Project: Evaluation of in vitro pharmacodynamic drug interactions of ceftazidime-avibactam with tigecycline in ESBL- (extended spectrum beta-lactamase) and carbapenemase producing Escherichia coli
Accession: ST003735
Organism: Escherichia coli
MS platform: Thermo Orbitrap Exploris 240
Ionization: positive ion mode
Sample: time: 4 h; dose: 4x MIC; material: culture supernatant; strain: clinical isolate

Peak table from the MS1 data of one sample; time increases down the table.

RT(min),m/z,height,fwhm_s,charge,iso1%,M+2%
4.52,173.1283,5.0e6,14,1,11,-
4.52,201.1233,4.7e6,16,1,13,-
4.52,158.0963,1.7e6,9,-,-,-
4.52,297.1263,8.6e5,10,-,-,-
4.52,132.0806,6.3e5,11,-,-,-
4.54,423.2599,3.4e6,25,1,28,-
4.54,433.2442,1.0e6,13,-,-,-
4.56,473.2965,3.6e6,22,-,-,-
4.56,530.3542,2.2e6,30,-,-,-
4.56,86.0943,9.7e5,31,-,-,-
4.56,130.0973,7.5e5,8,-,-,-
4.57,166.0814,1.6e6,7,-,-,-
4.59,626.3749,2.5e6,11,1,32,-
4.59,302.2072,2.3e6,20,1,20,-
4.59,132.0974,9.2e5,7,-,-,-
4.59,60.0443,6.4e5,10,-,-,-
4.60,546.3491,2.1e6,43,-,-,-
4.60,287.1711,1.8e6,22,1,20,-
4.60,589.3226,1.3e6,9,1,31,-
4.60,136.0755,1.2e6,11,-,-,-
4.60,296.1623,7.7e5,12,-,-,-
4.60,251.1226,7.7e5,13,-,-,-
4.60,505.2766,6.3e5,16,-,-,-
4.62,133.0987,7.7e5,11,-,-,-
4.62,554.3174,5.9e5,18,-,-,-
4.63,103.0541,2.8e6,5,-,-,-
4.63,207.0875,1.3e6,14,-,-,-
4.63,566.2714,7.8e5,6,-,-,-
4.63,666.3333,6.2e5,10,-,-,-
4.65,480.3005,6.1e5,18,-,-,-
4.66,311.1024,5.5e6,11,1,22,-
4.66,263.1276,3.3e6,21,-,-,-
4.66,523.3121,3.1e6,13,-,-,-
4.66,167.0832,1.9e6,9,-,-,-
4.68,557.2963,2.1e6,11,1,31,-
4.68,104.0527,7.7e5,14,-,-,-
4.68,136.0756,7.3e5,6,-,-,-
4.68,255.1701,6.6e5,19,-,-,-
4.68,305.3029,5.8e5,73,-,-,-
4.69,370.1736,4.1e6,23,-,-,-
4.69,187.1440,3.8e6,14,-,-,-
4.69,288.1486,2.7e6,12,1,11,-
4.69,228.4159,1.6e6,21,-,-,-
4.69,471.2922,1.2e6,10,-,-,-
4.69,297.1722,1.0e6,5,-,-,-
4.69,562.3704,9.6e5,31,-,-,-
4.69,547.3527,7.1e5,33,-,-,-
4.69,334.1394,6.4e5,8,-,-,-
4.69,166.0736,6.4e5,18,-,-,-
4.71,103.0541,3.6e6,5,-,-,-
4.71,314.2071,2.5e6,28,-,-,-
4.71,166.0565,1.6e6,14,-,-,-
4.71,524.3156,1.4e6,13,-,-,-
4.71,564.3385,1.3e6,11,-,-,-
4.71,236.0915,8.5e5,8,-,-,-
4.71,355.2338,7.8e5,17,-,-,-
4.71,166.0757,6.1e5,14,-,-,-
4.71,358.1609,5.9e5,11,-,-,-
4.71,586.3074,5.9e5,13,-,-,-
4.72,457.3019,3.5e6,13,-,-,-
4.72,354.1996,3.1e6,23,1,19,-
4.72,263.1215,1.4e6,7,-,-,-
4.72,263.1585,1.4e6,9,-,-,-
4.72,612.3054,1.1e6,30,-,-,-
4.72,166.0780,9.4e5,15,-,-,-
4.72,452.2500,6.0e5,19,-,-,-
4.74,264.1358,6.4e6,9,-,-,-
4.74,491.2860,6.1e6,13,1,30,-
4.74,265.1428,3.6e6,15,-,-,-
4.74,542.3542,1.2e6,20,1,46,-
4.74,267.1104,1.2e6,17,-,-,-
4.74,523.2392,1.1e6,19,-,-,-
4.74,333.1442,1.1e6,9,-,-,-
4.74,538.2586,1.0e6,10,-,-,-
4.74,595.2755,9.6e5,5,-,-,-
4.74,150.0629,8.3e5,13,-,-,-
4.76,90.0548,3.6e6,77,-,-,-
4.76,263.0799,2.1e6,18,-,-,-
4.76,190.0861,1.8e6,17,-,-,-
4.76,371.1772,1.0e6,11,-,-,-
4.76,118.0650,7.2e5,16,-,-,-
4.76,443.2496,7.0e5,16,-,-,-
4.76,121.0777,6.1e5,17,-,-,-
4.77,192.1018,5.4e6,19,1,12,-
4.77,126.1008,3.1e6,13,-,-,-
4.77,468.2810,1.1e6,6,-,-,-
4.79,149.0596,6.9e6,16,-,-,-
4.79,525.2703,6.3e6,13,1,32,-
4.79,103.0541,5.4e6,5,1,7,-
4.79,131.0490,4.4e6,15,-,-,-
4.79,285.1207,2.8e6,14,-,-,-
4.79,537.2551,2.6e6,19,-,-,-
4.79,65.7852,2.4e6,16,-,-,-
4.79,306.1832,2.2e6,9,-,-,-
4.79,600.3231,1.5e6,16,-,-,-
4.79,266.1463,1.1e6,14,-,-,-
4.79,245.1283,9.0e5,20,-,-,-
4.79,65.7845,7.7e5,17,-,-,-
4.79,217.1335,7.7e5,6,-,-,-
4.80,107.0490,1.6e6,11,-,-,-
